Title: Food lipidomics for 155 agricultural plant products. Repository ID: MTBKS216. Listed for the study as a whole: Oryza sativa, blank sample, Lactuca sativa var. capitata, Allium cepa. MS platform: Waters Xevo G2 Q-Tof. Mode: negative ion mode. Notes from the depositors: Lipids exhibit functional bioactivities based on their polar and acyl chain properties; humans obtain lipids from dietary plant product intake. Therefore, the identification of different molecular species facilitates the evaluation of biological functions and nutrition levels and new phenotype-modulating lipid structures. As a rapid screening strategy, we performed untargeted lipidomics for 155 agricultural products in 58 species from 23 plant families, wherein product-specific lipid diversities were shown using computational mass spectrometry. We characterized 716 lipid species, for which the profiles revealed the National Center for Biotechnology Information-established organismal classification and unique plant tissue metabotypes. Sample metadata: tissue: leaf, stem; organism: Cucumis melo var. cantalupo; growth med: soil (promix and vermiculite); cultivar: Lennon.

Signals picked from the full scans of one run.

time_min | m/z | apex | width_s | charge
0.05 | 263.8916 | 3.0e2 | 2 | -
0.05 | 320.7216 | 3.2e2 | 3 | -
0.06 | 189.8601 | 2.4e2 | 3 | -
0.08 | 195.8082 | 5.0e2 | 1 | -
0.08 | 324.7154 | 3.3e2 | 1 | -
0.08 | 121.0381 | 1.9e2 | 2 | -
0.08 | 261.8896 | 3.2e2 | 2 | -
0.08 | 207.8349 | 1.9e2 | 3 | -
0.09 | 176.8456 | 5.8e2 | 2 | -
0.09 | 178.9767 | 3.0e2 | 2 | -
0.09 | 164.8361 | 3.6e2 | 2 | -
0.09 | 134.0374 | 2.8e2 | 2 | -
0.09 | 206.9710 | 2.3e2 | 1 | -
0.09 | 142.8846 | 2.0e2 | 4 | -
0.10 | 127.8671 | 3.5e2 | 1 | -
0.10 | 205.8473 | 2.8e2 | 1 | -
0.10 | 276.7442 | 2.4e2 | 1 | -
0.10 | 303.9450 | 2.3e2 | 2 | -
0.11 | 187.8614 | 5.3e2 | 3 | -
0.11 | 141.8686 | 2.6e2 | 5 | -
0.11 | 191.8592 | 2.1e2 | 2 | -
0.12 | 143.8639 | 1.9e2 | 3 | -
0.13 | 256.9536 | 2.9e2 | 1 | -
0.13 | 125.8700 | 5.8e2 | 1 | -
0.13 | 132.8676 | 2.0e2 | 2 | -
0.14 | 195.8102 | 5.2e2 | 2 | -
0.14 | 320.7171 | 2.8e2 | 4 | -
0.14 | 222.8416 | 3.4e2 | 1 | -
0.14 | 107.0246 | 2.6e2 | 3 | -
0.14 | 243.9011 | 2.3e2 | 3 | -
0.15 | 125.8753 | 3.4e2 | 4 | -
0.15 | 299.0020 | 2.2e2 | 4 | -
0.16 | 109.0462 | 4.2e2 | 2 | -
0.16 | 322.7152 | 3.3e2 | 3 | -
0.17 | 207.8396 | 2.1e2 | 2 | -
0.17 | 259.8215 | 2.0e2 | 3 | -
0.17 | 187.8585 | 3.8e2 | 3 | -
0.17 | 339.9171 | 2.5e2 | 3 | -
0.18 | 303.9422 | 6.0e2 | 2 | -
0.19 | 255.8262 | 5.4e2 | 4 | -
0.20 | 320.7154 | 5.7e2 | 3 | -
0.20 | 134.8652 | 3.3e2 | 5 | -
0.20 | 137.0118 | 2.8e2 | 2 | -
0.20 | 199.8066 | 3.8e2 | 4 | -
0.20 | 168.8865 | 3.3e2 | 4 | -
0.21 | 341.0477 | 2.9e2 | 3 | -
0.21 | 160.8424 | 4.8e2 | 1 | -
0.21 | 210.9450 | 2.6e2 | 2 | -
0.22 | 257.8207 | 4.6e2 | 3 | -
0.22 | 146.9377 | 2.7e2 | 3 | -
0.22 | 169.8795 | 1.9e2 | 2 | -
0.22 | 206.9765 | 4.1e2 | 2 | -
0.22 | 107.0243 | 2.1e2 | 2 | -
0.24 | 121.0381 | 3.8e2 | 5 | -
0.24 | 142.0424 | 2.1e2 | 4 | -
0.24 | 125.0322 | 2.0e2 | 6 | -
0.25 | 377.5910 | 6.6e2 | 4 | -
0.25 | 607.1277 | 5.6e2 | 8 | -
0.25 | 793.1390 | 3.3e2 | 5 | -
0.26 | 109.0373 | 6.9e2 | 7 | -
0.26 | 447.1896 | 6.5e2 | 5 | -
0.26 | 101.0257 | 5.1e2 | 4 | -
0.26 | 143.0314 | 4.3e2 | 4 | -
0.26 | 608.1362 | 4.0e2 | 4 | -
0.26 | 315.0937 | 3.2e2 | 6 | -
0.26 | 729.1734 | 3.0e2 | 6 | -
0.26 | 693.1140 | 2.8e2 | 5 | -
0.28 | 431.1890 | 7.0e2 | 4 | -
0.28 | 383.1700 | 7.0e2 | 6 | -
0.28 | 369.0875 | 4.8e2 | 4 | -
0.30 | 413.1465 | 4.1e2 | 5 | -
0.31 | 435.1291 | 5.6e2 | 3 | -
0.31 | 449.1107 | 5.3e2 | 6 | -
0.31 | 384.0812 | 4.5e2 | 7 | -
0.31 | 464.1740 | 3.6e2 | 4 | -
0.31 | 723.3610 | 3.4e2 | 4 | -
0.31 | 610.2158 | 2.1e2 | 8 | -
0.32 | 626.2149 | 6.8e2 | 5 | -
0.32 | 548.2289 | 5.2e2 | 4 | -
0.32 | 818.1807 | 5.2e2 | 5 | -
0.32 | 802.1817 | 4.5e2 | 4 | 1
0.32 | 465.1102 | 4.4e2 | 5 | -
0.34 | 773.1979 | 5.5e2 | 7 | -
0.34 | 791.1644 | 2.3e2 | 5 | -
0.35 | 779.3955 | 2.5e2 | 5 | -
0.35 | 758.1788 | 2.3e2 | 7 | -
0.36 | 879.3437 | 6.2e2 | 6 | -
0.36 | 756.3559 | 4.7e2 | 5 | -
0.36 | 320.7132 | 3.5e2 | 2 | -
0.37 | 493.2273 | 3.1e2 | 4 | -
0.39 | 322.7187 | 3.1e2 | 3 | -
0.39 | 497.3000 | 2.1e2 | 3 | -
0.40 | 252.9972 | 2.3e2 | 4 | -
0.40 | 137.0082 | 3.5e2 | 5 | -
0.41 | 178.9772 | 7.4e2 | 4 | -
0.41 | 180.9238 | 7.2e2 | 2 | -
0.41 | 134.8643 | 6.9e2 | 3 | -
0.41 | 146.9656 | 2.0e2 | 2 | -
0.41 | 182.9219 | 6.8e2 | 3 | -
0.41 | 102.9504 | 4.7e2 | 3 | -
0.41 | 190.9269 | 3.8e2 | 1 | -
0.41 | 327.2214 | 2.6e2 | 2 | -
0.41 | 232.7606 | 2.1e2 | 2 | -
0.42 | 146.9403 | 6.4e2 | 1 | -
0.42 | 136.0514 | 2.4e2 | 3 | -
0.42 | 713.2579 | 2.0e2 | 3 | -
0.42 | 136.8606 | 5.6e2 | 2 | -
0.42 | 768.3961 | 2.0e2 | 4 | -
0.43 | 123.0574 | 2.1e2 | 2 | -
0.43 | 605.3271 | 7.3e2 | 4 | -
0.43 | 210.9510 | 6.5e2 | 4 | -
0.43 | 134.9867 | 2.8e2 | 2 | -
0.44 | 772.1909 | 5.1e2 | 5 | -
0.44 | 187.8604 | 6.3e2 | 3 | -
0.44 | 178.9812 | 4.9e2 | 1 | -
0.44 | 206.9771 | 4.8e2 | 3 | -
0.44 | 322.7133 | 3.4e2 | 4 | -
0.45 | 447.0912 | 3.7e2 | 1 | -
0.45 | 341.0433 | 2.8e2 | 2 | -
0.46 | 609.1621 | 5.5e2 | 2 | -
0.46 | 313.0578 | 3.5e2 | 2 | -
0.46 | 189.8566 | 2.8e2 | 2 | -
0.46 | 610.1466 | 2.4e2 | 4 | -
0.46 | 142.8849 | 1.9e2 | 3 | -
0.46 | 223.8372 | 2.5e2 | 2 | -
0.46 | 320.7188 | 2.3e2 | 3 | -
0.47 | 257.8181 | 4.6e2 | 2 | -
0.47 | 299.8654 | 2.4e2 | 2 | -
0.47 | 109.0407 | 6.4e2 | 5 | -
0.47 | 605.3186 | 4.9e2 | 2 | -
0.47 | 210.9507 | 4.4e2 | 3 | -
0.47 | 158.9781 | 3.9e2 | 2 | -
0.47 | 773.1856 | 2.4e2 | 2 | -
0.48 | 593.2946 | 5.3e2 | 2 | -
0.48 | 100.9288 | 2.4e2 | 2 | -
0.48 | 684.1775 | 2.0e2 | 3 | -
0.49 | 769.1564 | 4.6e2 | 2 | -
0.49 | 682.1778 | 3.9e2 | 3 | -
0.49 | 137.0093 | 2.9e2 | 4 | -
0.49 | 214.8799 | 2.9e2 | 2 | -
0.49 | 197.8095 | 6.7e2 | 3 | -
0.49 | 255.8215 | 4.9e2 | 5 | -
0.50 | 447.0960 | 3.2e2 | 2 | -
0.50 | 605.3278 | 6.0e2 | 2 | -
0.50 | 158.9743 | 3.5e2 | 2 | -
0.50 | 320.7126 | 2.8e2 | 3 | -
0.52 | 197.8044 | 5.6e2 | 2 | -
0.52 | 206.9699 | 3.7e2 | 2 | -
0.53 | 195.8143 | 3.7e2 | 2 | -
0.54 | 158.9750 | 3.7e2 | 2 | -
0.54 | 595.2852 | 1.9e2 | 2 | -
0.54 | 320.7181 | 5.3e2 | 2 | -
0.54 | 261.8934 | 3.1e2 | 7 | -
0.54 | 221.8426 | 6.7e2 | 6 | -
0.54 | 189.8576 | 2.5e2 | 1 | -
0.54 | 187.8604 | 2.1e2 | 3 | -
0.55 | 225.7997 | 4.0e2 | 2 | -
0.55 | 125.8722 | 2.3e2 | 3 | -
0.55 | 199.8063 | 3.0e2 | 6 | -
0.55 | 121.0411 | 2.4e2 | 2 | -
0.56 | 769.1615 | 6.0e2 | 2 | -
0.56 | 107.0243 | 2.2e2 | 7 | -
0.56 | 195.8093 | 5.7e2 | 2 | -
0.57 | 180.8384 | 5.0e2 | 2 | -
0.57 | 210.9486 | 3.5e2 | 5 | -
0.57 | 322.7149 | 3.1e2 | 2 | -
0.58 | 861.0608 | 2.5e2 | 2 | -
0.58 | 197.8098 | 6.9e2 | 3 | -
0.58 | 158.9750 | 2.8e2 | 7 | -
0.58 | 106.0409 | 2.3e2 | 3 | -
0.59 | 162.8390 | 4.1e2 | 1 | -
0.59 | 447.0976 | 2.7e2 | 2 | -
0.59 | 121.0408 | 2.7e2 | 2 | -
0.59 | 178.9787 | 2.5e2 | 5 | -
0.59 | 146.9658 | 2.9e2 | 1 | -
0.60 | 756.1913 | 2.6e2 | 2 | -
0.61 | 144.9234 | 3.1e2 | 3 | -
0.61 | 320.7153 | 3.1e2 | 2 | -
0.61 | 187.8631 | 2.9e2 | 2 | -
0.61 | 669.4467 | 2.6e2 | 2 | -
0.61 | 221.8459 | 6.6e2 | 3 | -
0.61 | 142.8852 | 1.9e2 | 5 | -
0.62 | 189.8576 | 2.1e2 | 1 | -
0.62 | 137.0116 | 2.1e2 | 2 | -
0.63 | 609.1475 | 4.0e2 | 6 | -
0.63 | 223.8376 | 2.1e2 | 2 | -
0.63 | 206.9709 | 2.7e2 | 3 | -
0.63 | 144.8794 | 2.7e2 | 2 | -
0.66 | 263.8922 | 2.3e2 | 4 | -
0.66 | 187.8637 | 3.0e2 | 1 | -
0.66 | 199.8049 | 4.0e2 | 3 | -
0.66 | 223.8425 | 2.0e2 | 5 | -
0.66 | 144.8880 | 1.9e2 | 3 | -
0.67 | 293.1714 | 2.7e2 | 1 | -
0.67 | 197.8067 | 7.3e2 | 3 | -
0.68 | 320.7183 | 3.8e2 | 4 | -
0.69 | 255.8234 | 5.7e2 | 2 | -
0.69 | 322.7143 | 4.1e2 | 4 | -
0.69 | 109.0441 | 4.0e2 | 2 | -
0.69 | 130.0404 | 2.1e2 | 3 | -
0.69 | 303.9404 | 2.1e2 | 3 | -
0.71 | 324.7158 | 3.3e2 | 2 | -
0.71 | 160.8426 | 4.6e2 | 2 | -
0.71 | 341.9112 | 2.0e2 | 3 | -
0.72 | 256.9546 | 7.2e2 | 1 | -
0.72 | 771.1833 | 6.7e2 | 6 | -
0.72 | 243.8981 | 2.5e2 | 2 | -
0.72 | 148.0485 | 2.0e2 | 2 | -
0.72 | 339.9247 | 2.8e2 | 3 | -
0.72 | 187.8591 | 2.1e2 | 3 | -
0.73 | 134.0359 | 2.8e2 | 2 | -
0.73 | 255.8262 | 5.5e2 | 3 | -
0.73 | 199.8047 | 4.2e2 | 1 | -
0.73 | 144.8819 | 2.0e2 | 4 | -
0.74 | 178.9771 | 2.7e2 | 5 | -
0.74 | 259.8178 | 2.4e2 | 7 | -
0.74 | 769.1609 | 2.6e2 | 1 | -
0.75 | 197.8055 | 7.3e2 | 2 | -
0.76 | 158.9752 | 3.4e2 | 3 | -
0.76 | 142.8849 | 2.3e2 | 1 | -
0.76 | 144.9238 | 2.4e2 | 3 | -
0.77 | 210.9485 | 3.4e2 | 1 | -
0.78 | 322.7144 | 3.8e2 | 4 | -
0.78 | 261.8996 | 3.1e2 | 3 | -
0.78 | 339.9236 | 2.5e2 | 1 | -
0.78 | 297.8660 | 3.0e2 | 2 | -
0.79 | 162.8398 | 3.2e2 | 4 | -
0.79 | 243.9040 | 3.9e2 | 2 | -
0.79 | 180.8406 | 6.2e2 | 10 | -
0.79 | 309.2107 | 3.3e2 | 3 | -
0.80 | 137.0066 | 2.9e2 | 4 | -
0.81 | 210.9499 | 3.0e2 | 3 | -
0.81 | 144.8820 | 2.8e2 | 2 | -
0.81 | 182.8383 | 2.0e2 | 4 | -
0.81 | 255.8248 | 5.8e2 | 2 | -
0.81 | 261.8915 | 3.7e2 | 2 | -
0.82 | 187.8649 | 4.8e2 | 2 | -
0.82 | 158.9744 | 2.8e2 | 3 | -
0.82 | 107.0248 | 2.6e2 | 3 | -
0.84 | 158.9795 | 3.0e2 | 2 | -
0.85 | 127.8698 | 2.8e2 | 2 | -
0.85 | 771.1863 | 6.2e2 | 2 | -
0.85 | 137.0113 | 2.9e2 | 3 | -
0.85 | 311.2197 | 2.8e2 | 3 | -
0.85 | 178.9784 | 2.4e2 | 2 | -
0.86 | 187.8597 | 2.1e2 | 4 | -
0.86 | 206.9754 | 2.1e2 | 2 | -
0.87 | 769.1578 | 2.3e2 | 4 | -
0.88 | 261.8962 | 3.2e2 | 3 | -
0.88 | 125.8735 | 2.7e2 | 4 | -
0.88 | 257.8204 | 5.3e2 | 9 | -
0.89 | 134.0342 | 3.4e2 | 2 | -
0.89 | 261.8887 | 3.1e2 | 2 | -
0.89 | 255.8248 | 4.8e2 | 6 | -
0.89 | 178.9756 | 3.3e2 | 3 | -
0.90 | 195.8121 | 6.7e2 | 7 | -
0.90 | 199.8032 | 6.0e2 | 2 | -
0.90 | 771.1740 | 6.9e2 | 6 | -
0.92 | 158.9807 | 4.5e2 | 2 | -
0.92 | 322.7118 | 3.2e2 | 2 | -
0.92 | 669.4597 | 2.8e2 | 1 | -
0.93 | 158.9729 | 3.5e2 | 1 | -
0.93 | 322.7216 | 3.4e2 | 2 | -
0.94 | 311.2172 | 3.0e2 | 1 | -
0.95 | 195.8089 | 4.5e2 | 3 | -
0.95 | 122.0311 | 3.6e2 | 2 | -
0.95 | 134.8659 | 2.4e2 | 3 | -
0.95 | 297.8690 | 4.7e2 | 2 | -
0.95 | 187.8612 | 3.9e2 | 1 | -
0.95 | 132.8667 | 2.6e2 | 2 | -
0.96 | 199.7985 | 3.9e2 | 1 | -
0.96 | 178.9795 | 2.3e2 | 1 | -
0.96 | 311.2292 | 2.2e2 | 2 | -
0.96 | 669.4686 | 1.9e2 | 1 | -
0.96 | 210.9509 | 3.4e2 | 5 | -
0.96 | 303.9410 | 2.4e2 | 2 | -
0.97 | 755.1919 | 2.0e2 | 3 | -
0.97 | 127.8718 | 1.9e2 | 4 | -
0.97 | 263.8871 | 2.4e2 | 5 | -
0.97 | 144.9243 | 1.9e2 | 1 | -
0.97 | 102.9470 | 1.9e2 | 2 | -
0.98 | 320.7193 | 2.7e2 | 2 | -
0.98 | 199.8049 | 3.9e2 | 3 | -
0.98 | 341.0552 | 2.3e2 | 3 | -
0.99 | 144.8788 | 4.3e2 | 3 | -
0.99 | 320.7141 | 3.7e2 | 3 | -
0.99 | 134.0384 | 2.5e2 | 4 | -
1.00 | 259.8199 | 2.3e2 | 3 | -
1.00 | 121.0397 | 3.1e2 | 3 | -
1.01 | 255.8257 | 5.1e2 | 3 | -
1.01 | 136.0500 | 2.0e2 | 3 | -
1.01 | 257.8222 | 5.3e2 | 4 | -
1.01 | 158.9768 | 4.7e2 | 2 | -
1.01 | 144.8826 | 3.8e2 | 1 | -
1.02 | 259.8152 | 1.9e2 | 2 | -
1.02 | 320.7182 | 4.4e2 | 2 | -
1.03 | 199.8070 | 3.4e2 | 2 | -
1.03 | 195.8110 | 7.2e2 | 5 | -
1.03 | 261.8918 | 3.8e2 | 6 | -
1.03 | 162.8399 | 2.6e2 | 2 | -
1.03 | 210.9539 | 2.1e2 | 2 | -
1.04 | 755.1909 | 2.4e2 | 2 | -
1.04 | 160.8436 | 3.1e2 | 6 | -
1.04 | 158.9735 | 3.0e2 | 2 | -
1.04 | 101.9344 | 2.1e2 | 2 | -
1.04 | 125.8744 | 3.7e2 | 3 | -
1.04 | 144.8774 | 2.3e2 | 3 | -
1.05 | 144.9223 | 2.4e2 | 4 | -
1.06 | 130.0420 | 2.6e2 | 1 | -
1.06 | 257.8239 | 5.9e2 | 3 | -
1.07 | 297.8688 | 2.0e2 | 2 | -
1.07 | 223.8383 | 2.8e2 | 1 | -
1.08 | 343.9071 | 1.9e2 | 2 | -
1.08 | 669.4527 | 2.3e2 | 4 | -
1.09 | 255.8220 | 4.6e2 | 3 | -
1.09 | 322.7191 | 5.0e2 | 1 | -
1.09 | 162.8391 | 2.7e2 | 2 | -
1.10 | 771.1884 | 5.1e2 | 10 | -
1.10 | 160.8399 | 3.2e2 | 3 | -
1.10 | 106.0415 | 1.9e2 | 3 | -
1.11 | 691.4356 | 3.4e2 | 2 | -
1.11 | 137.0099 | 2.7e2 | 4 | -
1.11 | 144.8851 | 1.9e2 | 2 | -
1.12 | 243.8971 | 3.3e2 | 2 | -
1.12 | 187.8624 | 3.2e2 | 2 | -
1.12 | 134.8979 | 3.0e2 | 2 | -
1.12 | 127.8709 | 2.0e2 | 3 | -
1.13 | 134.0357 | 2.9e2 | 1 | -
1.13 | 318.7227 | 1.9e2 | 1 | -
1.13 | 305.9374 | 2.5e2 | 4 | -
1.13 | 146.9649 | 1.9e2 | 3 | -
1.14 | 222.8426 | 3.1e2 | 2 | -
1.14 | 142.8827 | 2.0e2 | 4 | -
1.15 | 136.0476 | 2.2e2 | 2 | -
1.15 | 158.9733 | 3.9e2 | 2 | -
1.16 | 303.9451 | 2.2e2 | 2 | -
1.16 | 318.7179 | 2.1e2 | 4 | -
1.17 | 109.0402 | 7.2e2 | 8 | -
1.17 | 261.8959 | 4.3e2 | 3 | -
1.17 | 324.7100 | 3.0e2 | 2 | -
1.17 | 137.0123 | 2.7e2 | 4 | -
1.17 | 144.9226 | 2.1e2 | 4 | -
1.18 | 772.1976 | 2.2e2 | 2 | -
1.18 | 148.0538 | 2.0e2 | 3 | -
1.18 | 148.0503 | 2.2e2 | 3 | -
1.19 | 180.8411 | 7.1e2 | 9 | -
1.19 | 106.0409 | 2.1e2 | 2 | -
1.19 | 107.0229 | 2.1e2 | 2 | -
1.20 | 257.8163 | 4.0e2 | 3 | -
1.20 | 261.8869 | 3.1e2 | 1 | -
1.20 | 297.8717 | 6.1e2 | 1 | -
1.21 | 116.9276 | 1.9e2 | 3 | -
1.22 | 771.1780 | 3.9e2 | 3 | -
1.22 | 158.9738 | 3.5e2 | 3 | -
1.22 | 144.9229 | 3.9e2 | 1 | -
1.22 | 263.8918 | 2.6e2 | 2 | -
1.23 | 669.4615 | 3.9e2 | 2 | -
1.23 | 136.0495 | 3.5e2 | 2 | -
1.23 | 168.8901 | 2.9e2 | 2 | -
1.23 | 187.8604 | 2.2e2 | 4 | -
1.24 | 257.8213 | 6.8e2 | 3 | -
1.24 | 160.8433 | 3.9e2 | 3 | -
1.25 | 772.1825 | 3.8e2 | 2 | -
1.25 | 243.9003 | 2.8e2 | 3 | -
1.25 | 303.9432 | 2.3e2 | 3 | -
1.25 | 259.8154 | 3.1e2 | 2 | -
1.26 | 263.8882 | 2.7e2 | 1 | -
1.26 | 320.7194 | 4.4e2 | 2 | -
1.26 | 167.8824 | 2.4e2 | 2 | -
1.26 | 669.4509 | 2.0e2 | 2 | -
1.27 | 721.3753 | 3.8e2 | 3 | -
1.27 | 206.9747 | 2.3e2 | 2 | -
1.27 | 141.8697 | 2.0e2 | 3 | -
1.28 | 301.8714 | 2.0e2 | 1 | -
1.28 | 210.9514 | 3.2e2 | 1 | -
1.29 | 299.8636 | 2.9e2 | 5 | -
1.29 | 318.7199 | 2.0e2 | 2 | -
1.29 | 180.8372 | 6.1e2 | 3 | -
1.29 | 771.1848 | 5.3e2 | 6 | -
1.29 | 137.0097 | 2.9e2 | 3 | -
1.29 | 125.8701 | 2.6e2 | 2 | -
1.30 | 197.8071 | 6.3e2 | 3 | -
1.30 | 562.3244 | 4.6e2 | 2 | -
1.30 | 297.8746 | 3.0e2 | 3 | -
1.30 | 144.8806 | 2.9e2 | 4 | -
1.31 | 257.8195 | 5.1e2 | 2 | -
1.31 | 187.8597 | 3.4e2 | 1 | -
1.31 | 158.9746 | 5.3e2 | 4 | -
1.31 | 322.7150 | 3.8e2 | 4 | -
1.31 | 721.3653 | 2.5e2 | 2 | -
1.32 | 324.7048 | 1.9e2 | 2 | -
1.32 | 210.9483 | 2.3e2 | 2 | -
1.32 | 261.8983 | 4.7e2 | 2 | -
1.32 | 695.4697 | 2.6e2 | 2 | -
1.32 | 146.9644 | 2.3e2 | 3 | -
1.33 | 142.8804 | 2.4e2 | 5 | -
1.33 | 669.4538 | 3.8e2 | 3 | 1
1.33 | 101.9353 | 3.4e2 | 5 | -
1.34 | 341.0458 | 2.0e2 | 3 | -
1.34 | 259.8213 | 3.3e2 | 2 | -
